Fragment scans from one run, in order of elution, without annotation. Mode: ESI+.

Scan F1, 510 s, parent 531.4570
strong (>30%): 115.1109 117.0904 173.1530 233.1741 291.2177
medium (5-30%): 86.0946 107.9652 175.1326 177.1064 203.1625 228.1983 231.1911 234.1769 261.2119 349.2456 445.3344 465.3446 529.3456

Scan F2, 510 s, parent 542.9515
strong (>30%): 115.1102 173.1534 174.1536 214.1528 231.1945 233.1763 269.7170 272.1986 539.9119 540.4144 540.9142
medium (5-30%): 117.0899 193.1417 232.2009 234.1773 243.1769 270.2235 289.2397

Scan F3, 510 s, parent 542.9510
strong (>30%): 115.1118 117.0913 173.1526 231.1966 270.2214 539.9134 540.4153
medium (5-30%): 174.1555 175.1308 214.1539 243.1753 291.2153 298.7375 301.2199 301.7223 347.2746 540.9152 541.4155

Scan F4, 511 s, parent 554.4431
strong (>30%): 542.8919 550.9036 551.4044 551.9072 552.4072
medium (5-30%): 115.1121 117.0884 173.1520 174.1539 214.1556 231.1935 243.1722 429.2813 542.3879 543.3913 543.8961 552.9034
weak (<5%): 272.2003

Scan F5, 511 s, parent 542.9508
strong (>30%): 115.1117 117.0903 173.1528 174.1586 214.1533 231.1954 233.1782 243.1738 269.7198 539.9142 540.4131
medium (5-30%): 185.1310 241.2034 272.1987 289.2337 301.2155 347.2774 540.9123

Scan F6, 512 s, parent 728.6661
strong (>30%): 227.1292 337.1014 453.2505 711.5690
medium (5-30%): 177.1135 185.1114 338.1058 365.1430 417.3505 454.2552 483.3651 521.3929 691.4789 709.4916 710.4856 712.5662 725.4967 726.5150

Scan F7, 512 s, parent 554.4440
strong (>30%): 550.9059 551.4051 551.9062
medium (5-30%): 117.0914 173.1526 185.1360 542.3913 542.8890 543.3903 543.8923 552.4040 552.4803 552.9094
weak (<5%): 214.1538 243.1737 272.2001 301.2209 330.7403

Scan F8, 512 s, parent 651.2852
strong (>30%): 337.1035
medium (5-30%): 338.1071 339.1102
weak (<5%): 109.0635 119.0847 131.0864 147.0464 162.1384 263.2015 264.1151 264.2024 269.2351 321.2543 333.1597 337.2967 430.3418 583.4202 587.4033

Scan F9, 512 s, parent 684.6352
strong (>30%): 133.0881 177.1129 221.1442 245.1404 309.1898 366.1375 367.1436 667.5351 668.5339
medium (5-30%): 269.7150 272.2014 338.1154 363.2309 423.3647 666.6403 681.5756 682.4946 684.6404

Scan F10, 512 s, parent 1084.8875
strong (>30%): 1080.8315 1081.8241 1082.8242
medium (5-30%): 121.1001 173.1495 175.1619 231.1059 231.1943 303.0364 322.2030 337.1042 379.9280 417.1923 447.2961 474.2569 513.3489 1079.8300 1083.3795

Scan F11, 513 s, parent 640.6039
strong (>30%): 623.5053 624.5146
medium (5-30%): 133.0827 142.1740 161.1273 177.1151 183.1313 213.1266 214.1669 265.1631 272.1923 341.3380 371.2341 372.2269 385.3600 589.4582 625.5132 638.5363

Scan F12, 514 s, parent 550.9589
strong (>30%): 173.1541 539.9146 540.4179 542.3925 548.4269 548.9271 549.4297
medium (5-30%): 115.1117 117.0896 214.1542 231.1951 241.1992 269.7162 289.2375 298.7382 301.2193 540.9163 542.8900

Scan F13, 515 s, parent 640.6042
strong (>30%): 623.5112 624.5122
medium (5-30%): 89.0603 101.0570 177.1070 179.1152 227.1251 243.1833 272.1892 309.2797 313.2689 336.1914 348.1212 372.2347 379.1766 385.3676 637.4884 638.6112

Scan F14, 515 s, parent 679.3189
strong (>30%): 337.1041 365.1358 366.1381
medium (5-30%): 283.2603 338.1054 367.1394
weak (<5%): 97.0621 169.0898 185.1332 245.0098 328.2446 337.1707 339.1117 368.1475 407.3507 423.3674 676.4846 677.4741

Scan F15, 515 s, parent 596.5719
strong (>30%): 177.1127 579.4847
medium (5-30%): 133.0838 211.1056 278.1851 283.1747 293.1851 297.3250 309.1756 325.2330 327.1989 341.3446 385.3713 405.3508 439.8555 579.3650 580.4844 594.4922

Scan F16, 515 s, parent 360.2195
strong (>30%): 163.0753
medium (5-30%): 105.0326 164.0796
weak (<5%): 106.0347 155.0581 223.1302 249.1631 257.2428

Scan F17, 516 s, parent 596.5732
strong (>30%): 579.4810 580.4861
medium (5-30%): 85.9287 133.0861 141.1162 177.1128 221.1399 222.1403 253.2898 283.1714 309.1805 327.2006 341.3424 385.3677 386.3756 535.4508 581.4873
weak (<5%): 175.1461

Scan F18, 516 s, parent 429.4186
strong (>30%): 109.0984 120.0935 121.9131 137.1299 145.0984 157.0973 159.0796 159.1158 175.1119 178.1293 197.0123 210.9871 232.0922 233.2234 377.2819 393.3581 411.3741 427.3683

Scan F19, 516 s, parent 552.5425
strong (>30%): 535.4554 536.4573
medium (5-30%): 115.0758 115.1130 118.0909 133.0888 173.1552 177.1112 185.1304 214.1550 221.1359 243.1760 260.2457 261.2088 272.1924 283.1783 327.2510 341.3416

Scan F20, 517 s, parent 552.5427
strong (>30%): 535.4578 536.4574
medium (5-30%): 97.1031 133.0868 177.1097 178.1115 197.1238 239.1498 283.1736 284.1773 309.1966 337.1125 341.3301 342.3470 536.9938 537.4628 549.3516 550.9165

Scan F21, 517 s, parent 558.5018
strong (>30%): 337.1013 521.4141 556.4561
medium (5-30%): 109.0643 117.0902 151.1099 163.1576 220.1465 226.9566 231.8408 242.9320 301.2599 359.2404 365.1341 375.1799 392.2369 402.1704 464.3762

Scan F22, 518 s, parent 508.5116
strong (>30%): 491.4309
medium (5-30%): 133.0843 151.0959 177.1129 239.1481 240.1530 385.3758 492.4343 493.4340
weak (<5%): 207.1366 222.1391 267.2709 270.9995 341.3390 379.3040 447.3993 473.4212 477.8648

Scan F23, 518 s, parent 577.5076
strong (>30%): 117.0887 173.1529 337.0995 568.9335 569.4360 569.9314
medium (5-30%): 115.1107 212.1842 217.8339 227.2026 261.1126 295.2249 301.2221 338.1050 570.4356 571.4094 571.9032 572.4179

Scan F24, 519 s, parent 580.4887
strong (>30%): 569.4334 577.4453 577.9487 578.4489
medium (5-30%): 116.1137 173.1542 214.1541 231.1953 233.1702 290.2404 301.2157 568.9312 569.9325 570.4185 570.9353 571.4113 572.4164 578.9440

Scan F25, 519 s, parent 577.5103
strong (>30%): 173.1526 568.9340 569.4355 571.4104
medium (5-30%): 115.1107 117.0887 175.1330 214.1552 231.1958 233.1729 234.1756 261.1099 269.7187 298.7390 328.2646 337.1029 569.9365 571.9115

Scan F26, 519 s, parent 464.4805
strong (>30%): 447.4020
medium (5-30%): 97.1031 133.0874 151.0966 177.1136 194.1207 195.1235 196.1273 341.3462 342.3377 448.4053 449.4074
weak (<5%): 155.1758 178.1107 212.1437 239.1447 283.0374 341.2884

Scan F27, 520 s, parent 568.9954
strong (>30%): 115.1102 117.0919 173.1522 175.1321 231.1938 233.1750 269.7212 270.2263 272.1916 298.7378 301.2180
medium (5-30%): 174.1581 214.1538 232.1966 234.1824 243.1747 407.3046 429.2715

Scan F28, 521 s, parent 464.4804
strong (>30%): 447.4037
medium (5-30%): 107.0678 112.0453 113.1317 127.1502 133.0867 155.1805 177.1107 195.1238 226.1099 313.3065 314.3150 341.3423 342.3325 421.3508 448.4106 449.4036
weak (<5%): 179.1497

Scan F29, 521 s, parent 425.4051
strong (>30%): 150.1340 167.0561 343.3080 367.1976 405.3839 423.2732 423.3672 423.4368

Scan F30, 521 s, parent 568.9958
strong (>30%): 173.1530 231.1958
medium (5-30%): 115.1117 117.0905 174.1553 175.1322 214.1553 233.1746 241.1987 243.1745 261.2058 269.7194 270.2198 272.1972 289.2379 298.7412 299.2406 301.2144

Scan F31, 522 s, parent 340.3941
strong (>30%): 105.0343 163.0757 338.1068
medium (5-30%): 107.9687 115.9639 164.0789 223.1539 235.0213 270.3096 273.8777 281.0908 296.2874 337.1070 338.3383

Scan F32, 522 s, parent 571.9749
strong (>30%): 115.1120 173.1533 231.1928 289.2406 568.9352 569.4391 569.9370
medium (5-30%): 117.0911 175.1312 214.1567 233.1740 243.1765 269.7182 272.1978 272.7025 299.2406 301.2131 337.1081

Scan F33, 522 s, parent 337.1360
strong (>30%): 125.0592 133.0835 168.8727 335.1826

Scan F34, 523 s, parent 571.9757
strong (>30%): 115.1112 173.1534 231.1952 233.1748 269.7201 272.1950 568.9333 569.4368 569.9337
medium (5-30%): 117.0913 174.1556 214.1548 241.2004 243.1749 289.2349 301.2181 330.2408 337.1034

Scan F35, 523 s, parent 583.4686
strong (>30%): 579.9243 580.4266 580.9270 581.4297
medium (5-30%): 115.1115 173.1525 214.1525 243.1749 272.1959 301.7187 571.4125 571.9130 572.4167 581.9341
weak (<5%): 272.7018 289.2308 330.2378 572.9109

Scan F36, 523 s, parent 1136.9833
strong (>30%): 99.0801 115.1112 117.0904 123.9411 173.1469 173.1652 193.0889 197.1546 231.1983 289.2340 291.2136 306.2219 347.2794 588.8210

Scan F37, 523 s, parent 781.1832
strong (>30%): 115.1115 117.0909 173.1522 175.1313 251.1819 365.1365 405.3387 773.0846 779.5007
medium (5-30%): 115.0754 337.0955 440.1889 621.4494 750.0674 777.4810 777.5811 778.5759 779.5478

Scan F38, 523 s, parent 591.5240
strong (>30%): 115.1133 313.2373 580.9115 582.9512 587.9044 588.4067 588.9100 589.9172
medium (5-30%): 153.0912 161.1273 193.0226 209.1528 227.1993 231.1983 337.1024 482.2858 583.4549 589.4163

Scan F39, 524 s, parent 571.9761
strong (>30%): 115.1117 173.1535 214.1571 231.1946 233.1756 243.1761 269.7178 568.9357 569.4359 569.9340
medium (5-30%): 117.0901 241.1991 270.2205 272.1946 298.7419 301.2155 337.1041 570.4374

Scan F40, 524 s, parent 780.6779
strong (>30%): 115.1101 117.0907 173.1513 175.1314 233.1779 337.1081 365.1379 445.3263
medium (5-30%): 231.1942 283.2784 289.2246 366.1350 429.2853 465.3690 540.4090 662.4638 772.0806 777.4623

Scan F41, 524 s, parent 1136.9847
strong (>30%): 115.0728 115.1124 173.1550 174.1477 231.1934 233.1627 322.8065 528.6876 724.4692 786.0898 1075.5829 1120.8169 1134.7686
medium (5-30%): 1122.8605

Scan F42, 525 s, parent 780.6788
strong (>30%): 115.1103 117.0912 147.1164 173.1546 175.1316 233.1773 337.1062 365.1342 772.0826 777.5682
medium (5-30%): 118.0931 231.1950 232.2019 349.2646 371.2446 465.3772 772.5798 775.5715

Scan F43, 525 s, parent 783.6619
strong (>30%): 780.5941 781.0950 781.5935
medium (5-30%): 115.1112 117.0906 173.1539 175.1319 231.1978 365.1387 366.1362 429.2728 772.5770 782.0906
weak (<5%): 337.0994 371.2470 406.8172 773.5822 781.2519

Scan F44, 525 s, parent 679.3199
strong (>30%): 337.1051 365.1366
medium (5-30%): 338.1081 366.1377
weak (<5%): 221.0443 252.3018 279.7126 283.2635 302.2202 330.2395 331.1398 339.1910 363.2712 367.1418 423.4328 676.6072 677.4630 677.6078

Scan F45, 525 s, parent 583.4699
strong (>30%): 579.9244 580.4261 580.9288 581.4273
medium (5-30%): 115.1101 117.0924 173.1533 214.1555 231.1947 272.1971 571.4129 571.9141 572.4183 572.9185 581.9274
weak (<5%): 289.2308 371.2434 429.2797

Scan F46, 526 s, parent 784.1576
strong (>30%): 780.5932 781.0941 781.5963 782.0959
medium (5-30%): 101.0949 115.1115 117.0912 173.1528 174.1623 175.1302 185.1330 231.1929 233.1736 311.2079 365.1351 772.0781 781.2462 782.5958

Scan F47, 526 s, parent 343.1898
strong (>30%): 105.0322 163.0744
medium (5-30%): 106.0416 125.0969 137.1321 155.1075 163.0231 164.0799 183.0963 205.1539 218.1921 281.2273 291.1863 293.2152 295.0258 310.2113 340.3597
weak (<5%): 341.2644

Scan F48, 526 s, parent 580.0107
strong (>30%): 568.9333 569.4341 577.4482 577.9487
medium (5-30%): 115.1117 117.0896 173.1527 214.1533 231.1955 260.2351 272.1947 298.7422 301.2153 560.5056 569.9374 571.4082 571.9124 578.4532

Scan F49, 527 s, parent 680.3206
strong (>30%): 337.1056 365.1359 366.1392
medium (5-30%): 338.1097
weak (<5%): 232.1951 233.0684 243.0935 261.1079 283.2593 309.2875 321.2329 328.7776 339.1085 341.1855 367.1386 381.2232 651.4462 663.4647

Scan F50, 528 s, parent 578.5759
strong (>30%): 115.1090 173.1523 185.1333 214.1540 231.1929 233.1770 243.1713 289.2423 347.2808
medium (5-30%): 117.0909 232.1947 234.1795 242.1920 269.7170 272.1918 560.4996 571.4130 571.9155

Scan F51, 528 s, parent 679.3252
strong (>30%): 337.1048 365.1360
medium (5-30%): 338.1084 366.1391
weak (<5%): 141.1177 261.1072 283.2648 339.1205 367.1400 439.2093 592.4670 607.3897 663.4602 664.4545 676.4403 676.6179 677.4683 677.5072

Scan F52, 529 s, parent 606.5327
strong (>30%): 365.1369 366.1414 597.9567 598.4552 598.9572 599.4905
medium (5-30%): 117.0921 173.1488 233.1810 269.7249 298.7372 301.2188 599.4562 600.9360 603.4220 603.4584 604.4686 604.5466

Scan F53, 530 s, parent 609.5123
strong (>30%): 173.1532 598.4576 606.4684 606.9680 607.4695
medium (5-30%): 115.1102 117.0901 214.1579 243.1751 269.7191 365.1313 385.7958 597.9573 598.9582 599.4526 600.4312 600.9408 607.9702

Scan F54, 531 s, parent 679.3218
strong (>30%): 337.1048 365.1358
medium (5-30%): 338.1075 366.1388 663.4568
weak (<5%): 93.0729 245.1625 261.1091 283.2645 291.2309 327.0792 367.1417 383.1404 439.2108 496.2802 664.4615 665.4475 677.4829

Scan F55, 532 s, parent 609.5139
strong (>30%): 423.3607 606.4678 606.9713 607.4716
medium (5-30%): 115.1117 117.0906 173.1539 231.1942 243.1784 272.1977 424.3666 597.9550 598.4537 598.9551 599.4644 600.4308 600.9388 607.9695

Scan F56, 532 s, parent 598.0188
strong (>30%): 115.1105 117.0909 173.1532 174.1587 175.1343 214.1600 231.1927 233.1739 241.1997 269.7180 272.1972 298.7372 327.7557 328.2575 347.2841 385.8040 543.3835 596.4886

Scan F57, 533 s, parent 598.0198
strong (>30%): 115.1118 117.0911 141.1113 159.1337 173.1521 214.1526 231.1954 243.1766 269.7189 270.2206 272.1984 291.2143 298.7382 327.7633 328.2592 330.2373
medium (5-30%): 174.1544 299.2372

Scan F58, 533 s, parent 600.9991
strong (>30%): 115.1116 117.0918 173.1541 272.1945 597.9513 598.4577 598.9562
medium (5-30%): 174.1552 175.1331 203.1606 231.1961 233.1754 269.7169 289.2375 301.2220 330.2332 365.1371 599.4502

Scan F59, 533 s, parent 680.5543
strong (>30%): 337.1039 365.1356
medium (5-30%): 327.0740 328.0804 338.1066 366.1365 367.1380 383.1400 439.2031 440.2048 495.2674 663.4534 664.4535
weak (<5%): 261.1206 339.1089 496.2668 665.4661 677.4483

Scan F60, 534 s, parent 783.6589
strong (>30%): 780.5927 781.0938 781.5967
medium (5-30%): 115.1106 173.1533 231.1945 365.1343 782.0987
weak (<5%): 117.0903 174.1582 175.1328 233.1754 366.1359 369.2570 371.2407 429.2835 772.0821 772.5765

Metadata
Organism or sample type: Homo sapiens
Instrument: maXis
Study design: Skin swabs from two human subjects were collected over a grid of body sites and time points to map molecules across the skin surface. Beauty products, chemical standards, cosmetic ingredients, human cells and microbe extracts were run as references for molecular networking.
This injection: material: skin swab
Data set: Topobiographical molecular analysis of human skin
